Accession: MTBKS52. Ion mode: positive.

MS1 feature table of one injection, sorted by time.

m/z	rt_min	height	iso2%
273.175	4.97	1.6e1	-
145.929	4.97	1.5e1	-
788.221	4.97	5.1e0	-
597.193	4.98	3.0e0	-
700.191	4.99	9.5e0	-
137.993	4.99	5.1e0	-
177.053	4.99	4.1e0	-
124.969	4.99	3.0e0	-
154.994	5.00	1.1e1	-
142.958	5.00	5.1e0	-
110.021	5.01	1.4e1	-
102.017	5.02	6.5e0	-
209.153	5.03	1.9e1	-
570.324	5.04	1.4e1	-
156.967	5.04	1.3e1	-
100.509	5.04	1.2e1	-
114.971	5.04	9.1e0	-
129.961	5.05	2.0e0	-
171.994	5.06	1.5e1	-
158.002	5.06	1.3e1	-
589.195	5.07	2.3e1	-
169.977	5.07	1.0e1	-
185.980	5.08	6.1e0	-
224.002	5.09	4.1e0	-
199.008	5.10	5.1e0	-
581.139	5.10	4.1e0	-
145.933	5.12	1.9e1	-
130.008	5.12	9.1e0	-
112.955	5.12	8.1e0	-
201.018	5.12	7.1e0	-
139.995	5.12	7.1e0	-
139.986	5.12	1.3e1	-
771.682	5.12	3.0e0	-
352.073	5.12	3.0e0	-
756.722	5.13	4.1e0	-
801.219	5.14	3.4e1	-
111.981	5.14	1.5e1	-
788.206	5.15	8.1e0	-
102.087	5.16	6.1e0	-
113.015	5.16	5.1e0	-
